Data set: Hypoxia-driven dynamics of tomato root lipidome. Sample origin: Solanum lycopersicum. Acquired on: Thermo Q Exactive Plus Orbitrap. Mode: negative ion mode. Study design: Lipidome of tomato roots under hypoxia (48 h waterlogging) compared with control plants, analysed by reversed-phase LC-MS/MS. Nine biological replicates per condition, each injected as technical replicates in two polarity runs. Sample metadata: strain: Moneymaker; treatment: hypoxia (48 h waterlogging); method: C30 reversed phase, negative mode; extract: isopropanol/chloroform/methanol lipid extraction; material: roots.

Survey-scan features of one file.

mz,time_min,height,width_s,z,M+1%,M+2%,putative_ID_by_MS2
116.9196,0.14,1.4e6,6,-,-,-,
100.9320,0.17,2.7e6,5,-,-,-,
100.9321,0.32,2.8e6,10,-,-,-,
100.9321,0.46,2.1e6,4,-,-,-,
116.9195,0.47,1.3e6,10,-,-,-,
142.9277,0.47,6.2e5,6,-,-,-,
100.9321,0.51,2.1e6,2,-,-,-,
116.9195,0.54,9.3e5,4,-,-,-,
100.9321,0.57,2.0e6,7,-,-,-,
142.9277,0.57,6.5e5,14,-,-,-,
113.9248,0.57,5.6e5,13,-,-,-,
100.9321,0.67,2.1e6,3,-,-,-,
100.9321,0.70,2.2e6,2,-,-,-,
179.8913,0.83,9.3e5,3,-,-,-,
134.8933,0.83,1.3e7,4,-,-,-,
100.9321,0.83,4.6e6,7,-,-,-,
136.8904,0.83,4.2e6,4,-,-,-,
319.0280,0.83,2.4e6,3,1,9,-,
116.9195,0.83,2.3e6,12,-,-,-,
135.8934,0.83,1.6e6,4,-,-,-,
142.9277,0.83,9.8e5,10,-,-,-,
113.9248,0.83,8.8e5,36,-,-,-,
132.8989,0.83,6.8e5,4,-,-,-,
163.8962,0.83,6.5e5,7,-,-,-,
117.9176,0.83,5.6e5,9,-,-,-,
158.9743,0.86,2.4e7,24,1,3,3,
102.9553,0.86,5.7e6,5,-,-,-,
159.9745,0.86,2.7e6,24,1,8,-,
156.9798,0.86,1.2e6,24,-,-,-,
393.0494,0.86,1.1e6,14,-,-,-,
332.9919,0.86,9.5e5,14,1,18,-,
365.0178,0.86,7.7e5,5,1,17,-,
108.9005,0.86,6.2e5,6,-,-,-,
269.0433,0.88,3.6e7,11,1,10,33,
128.9582,0.88,4.9e6,8,1,3,9,
208.9851,0.88,3.9e6,13,1,6,32,
104.9523,0.88,2.5e6,8,-,-,-,
365.1087,0.88,2.3e6,11,1,15,-,
238.9313,0.88,1.8e6,9,-,-,-,
337.0776,0.88,1.7e6,9,1,15,-,
170.9432,0.88,1.7e6,9,-,-,-,
129.0543,0.88,1.4e6,14,1,8,-,
191.0188,0.88,1.3e6,13,-,-,-,
312.1240,0.88,1.1e6,14,1,24,-,
213.0146,0.88,9.1e5,13,-,-,-,
118.9293,0.88,8.7e5,8,-,-,-,
228.9023,0.88,8.1e5,8,-,-,-,
268.0593,0.88,7.3e5,13,-,-,-,
254.9056,0.88,6.6e5,8,-,-,-,
282.1133,0.88,6.4e5,13,-,-,-,
328.1189,0.88,5.9e5,13,1,37,-,
296.8901,0.88,5.9e5,8,-,-,-,
150.8857,0.88,5.9e5,7,-,-,-,
152.8824,0.88,5.9e5,6,-,-,-,
230.8995,0.88,5.7e5,8,-,-,-,
363.1297,0.88,5.7e5,13,-,-,-,
240.9284,0.88,5.7e5,9,-,-,-,
241.0117,0.91,1.8e7,11,1,8,32,
251.0406,0.91,1.5e7,11,1,9,2,
129.0180,0.91,3.0e6,13,1,5,-,
332.0589,0.91,2.7e6,9,1,14,40,
173.0081,0.91,2.1e6,11,1,7,-,
355.1030,0.91,1.2e6,13,1,26,8,
306.9190,0.91,9.0e5,9,-,-,-,
131.0335,0.91,8.2e5,11,-,-,-,
348.1006,0.91,8.0e5,9,1,20,25,
491.1402,0.91,7.5e5,11,1,22,-,Gaultherin; C19H26O12 [M+HCOO]-
240.0277,0.91,7.1e5,11,-,-,-,
111.0073,0.91,7.0e5,13,-,-,-,
196.9462,0.91,6.9e5,11,-,-,-,
358.0826,0.91,6.6e5,9,-,-,-,
261.1343,0.91,6.4e5,13,-,-,-,
348.0536,0.91,6.0e5,8,-,-,-,
142.9973,0.91,5.8e5,8,-,-,-,
345.0744,0.91,5.5e5,9,-,-,-,
481.1115,0.91,5.4e5,8,1,27,-,
279.0720,0.94,4.4e7,13,1,11,2,
219.0140,0.94,1.0e7,13,1,7,2,
233.0662,0.94,7.1e6,13,1,9,-,
342.0876,0.94,3.0e6,11,1,13,5,C12H16N5O5S-
205.0346,0.94,2.2e6,11,1,8,-,
316.9477,0.94,1.4e6,11,-,-,-,
264.9344,0.94,1.1e6,11,-,-,-,
134.0458,0.94,7.1e5,13,-,-,-,
112.9841,0.96,6.2e7,14,1,2,1,
180.9721,0.96,6.9e6,13,1,4,-,
248.9602,0.96,4.1e6,13,1,4,-,
154.9175,0.96,2.7e6,9,-,-,-,
196.0243,0.96,1.2e6,13,-,-,-,
156.9146,0.96,9.9e5,9,-,-,-,
244.8877,0.96,9.4e5,6,-,-,-,
222.9056,0.96,7.5e5,9,-,-,-,
278.0880,0.96,6.8e5,11,-,-,-,
164.9464,0.99,1.3e7,9,-,-,-,
137.0231,0.99,5.8e6,8,1,7,-,
186.9285,0.99,3.3e6,8,-,-,-,
232.9345,0.99,3.0e6,8,-,-,-,
254.9167,0.99,3.0e6,8,-,-,-,
173.0809,0.99,2.0e6,13,1,11,-,
281.0454,0.99,1.9e6,9,1,18,-,
